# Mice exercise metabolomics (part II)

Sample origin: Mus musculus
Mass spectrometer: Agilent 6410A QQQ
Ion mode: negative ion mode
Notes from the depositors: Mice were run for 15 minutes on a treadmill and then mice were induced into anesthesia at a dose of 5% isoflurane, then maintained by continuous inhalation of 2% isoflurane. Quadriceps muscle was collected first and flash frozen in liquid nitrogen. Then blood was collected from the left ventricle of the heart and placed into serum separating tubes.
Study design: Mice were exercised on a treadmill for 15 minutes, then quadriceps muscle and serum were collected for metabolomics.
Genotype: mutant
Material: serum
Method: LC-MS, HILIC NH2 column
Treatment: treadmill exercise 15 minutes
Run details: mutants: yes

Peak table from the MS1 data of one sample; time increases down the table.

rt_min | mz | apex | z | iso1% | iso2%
33.06 | 230.986 | 8.1e2 | - | - | -
33.08 | 154.949 | 3.2e3 | - | - | -
33.08 | 199.808 | 1.4e3 | - | - | -
33.08 | 121.032 | 9.4e2 | - | - | -
33.10 | 263.056 | 1.6e3 | - | - | -
33.10 | 284.272 | 7.8e2 | - | - | -
33.11 | 329.096 | 8.6e2 | - | - | -
33.15 | 157.125 | 2.6e3 | - | - | -
33.18 | 193.057 | 2.3e3 | - | - | -
33.18 | 176.047 | 2.2e3 | - | - | -
33.18 | 177.045 | 9.7e2 | - | - | -
33.20 | 261.059 | 3.5e3 | - | - | -
33.20 | 312.911 | 1.6e3 | - | - | -
33.21 | 287.913 | 1.2e3 | - | - | -
33.23 | 285.103 | 3.2e3 | - | - | -
33.23 | 274.054 | 1.6e3 | - | - | -
33.23 | 195.814 | 1.4e3 | - | - | -
33.23 | 345.093 | 1.1e3 | - | - | -
33.25 | 316.064 | 8.2e2 | - | - | -
33.28 | 312.908 | 1.8e3 | - | - | -
33.28 | 325.022 | 1.8e3 | - | - | -
33.28 | 130.995 | 1.2e3 | - | - | -
33.28 | 209.068 | 1.0e3 | - | - | -
33.30 | 258.922 | 2.4e3 | - | - | -
33.30 | 160.845 | 1.0e3 | - | - | -
33.30 | 199.805 | 9.8e2 | - | - | -
33.31 | 725.992 | 7.8e2 | - | - | -
33.33 | 233.004 | 9.8e2 | - | - | -
33.33 | 292.898 | 8.3e2 | - | - | -
33.35 | 329.101 | 8.1e2 | - | - | -
33.36 | 248.054 | 2.0e3 | - | - | -
33.36 | 417.083 | 1.6e3 | 1 | 34 | -
33.36 | 234.933 | 1.3e3 | - | - | -
33.36 | 227.212 | 1.2e3 | - | - | -
33.38 | 285.112 | 2.8e3 | - | - | -
33.38 | 330.929 | 1.4e3 | - | - | -
33.40 | 154.957 | 3.0e3 | - | - | -
33.40 | 157.133 | 2.4e3 | - | - | -
33.40 | 194.916 | 2.1e3 | - | - | -
33.40 | 339.045 | 1.3e3 | - | - | -
33.41 | 193.064 | 2.1e3 | - | - | -
33.41 | 209.078 | 1.1e3 | - | - | -
33.41 | 494.977 | 7.9e2 | - | - | -
33.43 | 258.932 | 2.3e3 | - | - | -
33.43 | 274.063 | 1.6e3 | - | - | -
33.43 | 325.031 | 1.4e3 | - | - | -
33.43 | 263.066 | 1.4e3 | - | - | -
33.43 | 195.822 | 9.4e2 | - | - | -
33.48 | 256.238 | 1.2e3 | - | - | -
33.50 | 157.125 | 2.6e3 | - | - | -
33.50 | 134.898 | 1.6e3 | - | - | -
33.50 | 177.045 | 9.7e2 | - | - | -
33.50 | 196.905 | 8.6e2 | - | - | -
33.50 | 173.960 | 8.2e2 | - | - | -
33.51 | 274.056 | 1.5e3 | - | - | -
33.53 | 248.047 | 1.9e3 | - | - | -
33.53 | 234.925 | 1.4e3 | - | - | -
33.55 | 235.184 | 1.1e3 | - | - | -
33.58 | 336.900 | 1.2e3 | - | - | -
33.58 | 129.094 | 8.6e2 | - | - | -
33.58 | 271.087 | 8.5e2 | - | - | -
33.61 | 271.159 | 8.4e2 | - | - | -
33.63 | 176.047 | 2.2e3 | - | - | -
33.63 | 121.032 | 8.5e2 | - | - | -
33.66 | 312.910 | 2.0e3 | - | - | -
33.66 | 209.070 | 1.1e3 | - | - | -
33.68 | 136.936 | 9.4e2 | - | - | -
33.68 | 230.989 | 8.9e2 | - | - | -
33.70 | 258.924 | 2.4e3 | - | - | -
33.70 | 325.024 | 1.7e3 | - | - | -
33.70 | 250.045 | 8.7e2 | - | - | -
33.70 | 326.030 | 8.0e2 | - | - | -
33.71 | 235.183 | 1.2e3 | - | - | -
33.73 | 124.010 | 9.7e2 | - | - | -
33.73 | 141.018 | 9.0e2 | - | - | -
33.73 | 280.988 | 8.7e2 | - | - | -
33.75 | 330.081 | 9.6e2 | - | - | -
33.76 | 136.893 | 9.5e2 | - | - | -
33.76 | 225.084 | 8.5e2 | - | - | -
33.76 | 174.957 | 8.3e2 | - | - | -
33.78 | 250.041 | 9.0e2 | - | - | -
33.80 | 193.054 | 2.3e3 | - | - | -
33.81 | 194.908 | 1.7e3 | - | - | -
33.83 | 197.809 | 1.9e3 | - | - | -
33.83 | 199.806 | 1.1e3 | - | - | -
33.83 | 364.891 | 9.1e2 | - | - | -
33.83 | 744.954 | 9.1e2 | - | - | -
33.83 | 341.036 | 7.8e2 | - | - | -
33.85 | 345.093 | 1.2e3 | - | - | -
33.85 | 287.914 | 1.1e3 | - | - | -
33.86 | 194.910 | 1.6e3 | - | - | -
33.86 | 209.070 | 9.4e2 | - | - | -
33.88 | 256.238 | 1.5e3 | - | - | -
33.90 | 199.173 | 9.0e2 | - | - | -
33.91 | 195.812 | 1.8e3 | - | - | -
33.91 | 143.110 | 1.7e3 | - | - | -
33.95 | 250.982 | 8.3e2 | - | - | -
33.95 | 334.149 | 8.3e2 | - | - | -
33.98 | 263.056 | 1.5e3 | - | - | -
33.98 | 234.926 | 1.2e3 | - | - | -
34.00 | 227.201 | 1.5e3 | - | - | -
34.00 | 199.809 | 8.9e2 | - | - | -
34.00 | 364.895 | 8.3e2 | - | - | -
34.01 | 197.813 | 2.0e3 | - | - | -
34.01 | 256.242 | 1.3e3 | - | - | -
34.01 | 177.046 | 1.2e3 | - | - | -
34.01 | 136.939 | 9.5e2 | - | - | -
34.01 | 199.175 | 8.8e2 | - | - | -
34.03 | 284.273 | 1.0e3 | - | - | -
34.03 | 209.073 | 8.5e2 | - | - | -
34.05 | 265.150 | 9.3e2 | - | - | -
34.08 | 209.939 | 1.3e3 | - | - | -
34.08 | 209.068 | 9.5e2 | - | - | -
34.11 | 271.085 | 8.8e2 | - | - | -
34.13 | 263.056 | 1.5e3 | - | - | -
34.13 | 330.081 | 7.8e2 | - | - | -
34.15 | 241.218 | 9.0e2 | - | - | -
34.18 | 235.182 | 1.1e3 | - | - | -
34.18 | 199.171 | 9.0e2 | - | - | -
34.18 | 162.841 | 9.0e2 | - | - | -
34.18 | 124.010 | 8.2e2 | - | - | -
34.20 | 336.898 | 1.1e3 | - | - | -
34.20 | 234.006 | 9.1e2 | - | - | -
34.20 | 225.083 | 8.9e2 | - | - | -
34.20 | 284.272 | 8.1e2 | - | - | -
34.20 | 330.975 | 7.9e2 | - | - | -
34.21 | 235.185 | 1.3e3 | - | - | -
34.21 | 327.020 | 8.2e2 | - | - | -
34.23 | 257.929 | 7.8e2 | - | - | -
34.23 | 316.070 | 7.8e2 | - | - | -
34.25 | 234.924 | 1.3e3 | - | - | -
34.26 | 177.047 | 1.0e3 | - | - | -
34.28 | 271.090 | 8.7e2 | - | - | -
34.30 | 209.072 | 9.7e2 | - | - | -
34.31 | 287.912 | 1.2e3 | - | - | -
34.33 | 265.149 | 8.3e2 | - | - | -
34.35 | 197.808 | 1.8e3 | - | - | -
34.35 | 271.158 | 9.5e2 | - | - | -
34.35 | 241.219 | 8.4e2 | - | - | -
34.40 | 287.916 | 7.8e2 | - | - | -
34.41 | 208.072 | 1.7e3 | - | - | -
34.45 | 230.988 | 1.4e3 | - | - | -
34.45 | 124.009 | 9.4e2 | - | - | -
34.46 | 327.019 | 8.1e2 | - | - | -
34.48 | 330.080 | 8.3e2 | - | - | -
34.50 | 209.936 | 1.4e3 | - | - | -
34.50 | 272.887 | 1.1e3 | - | - | -
34.50 | 326.031 | 1.1e3 | - | - | -
34.50 | 314.909 | 8.1e2 | - | - | -
34.53 | 280.987 | 8.2e2 | - | - | -
34.58 | 197.810 | 2.0e3 | - | - | -
34.58 | 250.041 | 7.9e2 | - | - | -
34.60 | 325.022 | 1.8e3 | - | - | -
34.63 | 180.992 | 8.1e2 | - | - | -
34.65 | 143.111 | 1.3e3 | - | - | -
34.65 | 265.147 | 8.7e2 | - | - | -
34.68 | 276.055 | 8.1e2 | - | - | -
34.70 | 326.026 | 8.7e2 | - | - | -
34.71 | 256.238 | 1.4e3 | - | - | -
34.71 | 345.093 | 1.3e3 | - | - | -
34.73 | 235.184 | 1.2e3 | - | - | -
34.73 | 271.162 | 1.1e3 | - | - | -
34.75 | 271.156 | 1.1e3 | - | - | -
34.80 | 329.095 | 9.7e2 | - | - | -
34.83 | 199.169 | 8.8e2 | - | - | -
34.88 | 250.983 | 8.0e2 | - | - | -
34.90 | 124.011 | 9.5e2 | - | - | -
34.93 | 135.970 | 8.1e2 | - | - | -
